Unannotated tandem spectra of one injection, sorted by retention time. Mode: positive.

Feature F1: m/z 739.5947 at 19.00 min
mz,intensity
135.120,17
138.912,24
144.118,22
149.137,19
151.146,17
191.185,66
193.194,29
203.184,48
217.206,16
247.153,74
257.074,39
257.234,26
259.240,59
315.261,20
353.218,17
397.385,30
407.368,21
409.383,100
410.381,41
425.384,19
433.296,19
467.374,20

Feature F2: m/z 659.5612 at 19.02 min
mz,intensity
88.079,4
121.065,3
123.116,3
133.067,3
137.012,4
149.144,3
163.154,2
171.015,10
203.180,4
217.189,2
259.242,2
391.301,7
392.309,5
405.347,2
407.298,3
409.381,4
441.377,3
625.571,6
643.587,100
643.654,5
644.590,41
645.590,11

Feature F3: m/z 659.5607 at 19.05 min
mz,intensity
88.075,5
95.085,6
119.088,5
121.014,3
137.005,4
153.002,4
155.024,6
171.014,18
177.164,4
189.163,4
203.187,4
221.153,4
391.305,13
392.304,6
407.303,9
407.361,5
409.388,4
642.597,3
643.586,100
644.528,3
644.586,48
645.582,6

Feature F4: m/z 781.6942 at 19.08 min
mz,intensity
88.077,13
102.091,70
109.099,18
138.906,36
140.904,15
353.156,20
368.216,16
392.207,13
408.231,12
409.390,20
423.391,14
433.291,64
434.295,20
480.321,17
498.336,12
601.485,100
602.485,50
603.487,17
610.451,13
611.465,12
745.574,23
746.590,13

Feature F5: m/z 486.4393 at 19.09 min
mz,intensity
95.086,5
109.101,8
121.101,3
123.117,3
135.118,3
137.134,4
149.133,10
163.150,4
177.165,2
189.165,2
191.180,40
192.183,5
203.181,9
205.196,20
206.199,3
217.196,8
219.212,5
409.382,100
410.385,35
411.388,4
469.406,3

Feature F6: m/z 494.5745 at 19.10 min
mz,intensity
171.017,10
223.120,5
239.115,4
457.383,6
458.391,8
474.413,4
475.397,100
476.403,69
476.475,2
477.399,29
478.397,3
492.429,2

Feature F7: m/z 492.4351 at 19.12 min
mz,intensity
171.017,5
239.115,3
457.389,10
458.389,3
474.417,2
475.398,100
475.475,2
476.400,44
477.399,15
490.420,3

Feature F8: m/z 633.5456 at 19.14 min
mz,intensity
71.083,7
75.023,4
95.082,5
101.060,6
123.115,5
155.020,6
164.071,5
175.115,5
191.182,36
194.995,4
216.142,4
221.121,5
229.197,5
248.989,5
267.111,5
409.377,36
484.243,5
580.583,7
601.482,100
601.541,12
617.506,5
631.518,6

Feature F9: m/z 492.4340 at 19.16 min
mz,intensity
171.013,4
221.106,2
223.117,5
239.114,3
457.387,5
474.413,4
475.400,100
476.402,38
477.402,10
490.419,2

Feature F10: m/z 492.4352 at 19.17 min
mz,intensity
171.017,4
223.123,2
239.113,2
457.390,9
458.393,3
474.415,3
475.399,100
476.401,47
477.397,14
478.396,2
490.419,3

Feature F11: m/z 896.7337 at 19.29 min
mz,intensity
261.224,2
716.651,12
717.656,5
734.662,100
735.666,50
736.670,11

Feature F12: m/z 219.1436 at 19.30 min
mz,intensity
93.068,23
95.085,11
105.071,13
107.086,18
117.072,59
119.084,30
121.101,12
131.086,63
133.063,13
133.102,61
134.110,18
135.118,18
145.065,21
145.104,24
149.059,23
159.082,20
159.117,34
163.075,14
163.151,12
173.135,47
201.130,100
219.140,72

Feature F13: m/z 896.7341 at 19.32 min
mz,intensity
261.225,3
278.249,3
716.652,14
717.658,6
734.663,100
735.667,52
736.671,9

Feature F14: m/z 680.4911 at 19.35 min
mz,intensity
88.075,7
409.384,3
495.265,3
551.328,8
552.328,4
607.389,31
608.393,14
609.398,3
663.452,100
664.455,47
665.457,10

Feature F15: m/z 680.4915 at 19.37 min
mz,intensity
495.267,3
551.327,10
552.330,4
607.389,30
608.392,13
609.395,2
663.453,100
664.456,42
665.458,9

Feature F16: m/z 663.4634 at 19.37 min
mz,intensity
88.076,12
89.079,2
107.086,3
121.017,2
133.102,2
171.015,2
191.177,2
215.105,3
391.303,3
392.305,2
409.384,2
495.268,22
496.270,5
551.325,54
552.329,18
607.388,100
608.393,41
609.396,5
643.575,4
644.586,12
645.590,4

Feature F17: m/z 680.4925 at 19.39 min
mz,intensity
551.328,6
552.332,2
607.391,24
608.393,10
609.398,2
663.455,100
664.458,52
665.459,9

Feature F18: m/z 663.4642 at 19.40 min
mz,intensity
88.076,3
439.200,2
495.265,24
496.269,6
551.328,62
552.332,22
553.333,3
607.390,100
608.393,44
609.399,7
643.593,3
644.585,4

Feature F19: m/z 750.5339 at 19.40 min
mz,intensity
88.075,100
89.079,5
607.390,9
663.453,36
664.454,20
665.458,3

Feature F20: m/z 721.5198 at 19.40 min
mz,intensity
423.398,55
424.400,28
607.382,23
663.450,100
664.458,48

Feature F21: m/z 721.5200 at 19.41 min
mz,intensity
423.398,38
663.454,100
664.451,29

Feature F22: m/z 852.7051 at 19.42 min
mz,intensity
95.087,4
119.086,2
233.226,3
245.227,4
250.255,3
262.254,37
263.256,8
280.265,5
642.616,5
654.620,33
655.620,11
656.621,3
657.636,3
672.627,100
673.631,42
674.632,8
690.638,9
691.645,3
834.678,86
834.761,4
835.684,47
836.683,10

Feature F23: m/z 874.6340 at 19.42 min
mz,intensity
107.050,11
177.129,72
178.132,9
213.143,7
237.130,5
267.175,6
277.160,19
279.176,47
280.179,8
295.171,100
296.173,17
297.149,7
313.182,32
314.182,7
365.211,27
383.222,99
384.226,21
557.395,9
645.451,7
663.461,82
664.464,38
665.472,6

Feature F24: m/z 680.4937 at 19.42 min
mz,intensity
495.266,4
551.328,10
552.332,4
607.391,28
608.393,12
609.398,3
663.455,100
664.458,50
665.460,8

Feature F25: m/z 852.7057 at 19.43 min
mz,intensity
233.226,2
245.229,4
262.255,30
263.258,7
280.263,3
642.606,4
654.616,26
655.617,11
656.631,6
657.633,2
672.627,98
673.630,37
674.639,8
690.638,11
691.643,4
834.679,100
835.683,59
836.689,13
837.691,3

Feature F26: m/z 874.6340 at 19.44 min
mz,intensity
107.050,10
177.128,75
178.132,7
191.146,6
213.142,10
267.176,6
277.160,27
279.177,50
279.231,5
280.180,12
295.170,97
296.172,17
297.149,7
313.181,50
314.184,6
365.212,31
383.222,100
384.227,27
557.401,8
645.446,7
663.461,84
664.464,42

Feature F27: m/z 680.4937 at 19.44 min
mz,intensity
495.266,3
551.328,10
552.332,3
607.391,27
608.394,12
609.396,2
663.455,100
664.458,47
665.461,8

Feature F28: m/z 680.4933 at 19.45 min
mz,intensity
551.328,6
607.391,21
608.394,9
663.455,100
664.457,47
665.459,8

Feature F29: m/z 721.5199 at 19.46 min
mz,intensity
95.086,12
109.101,26
123.115,11
135.120,12
149.135,24
163.148,21
177.164,11
189.164,11
191.186,18
203.183,20
205.192,16
217.195,20
219.215,12
409.387,12
423.397,100
424.401,20
663.453,48
664.454,18

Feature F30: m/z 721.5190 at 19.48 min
mz,intensity
102.090,11
109.100,14
121.102,20
123.121,13
135.120,19
147.116,14
149.132,15
163.152,20
177.165,16
191.182,23
203.178,18
205.197,26
217.192,11
219.212,21
231.214,15
245.231,20
299.273,14
409.385,17
423.401,100
424.399,23
425.379,14
663.441,16

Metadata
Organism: Euphorbia amygdaloides
Acquired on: Maxis II q-TOF
Preparation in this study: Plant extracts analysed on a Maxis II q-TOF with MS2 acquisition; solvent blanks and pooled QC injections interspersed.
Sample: material: stem
Title: Various plant parts
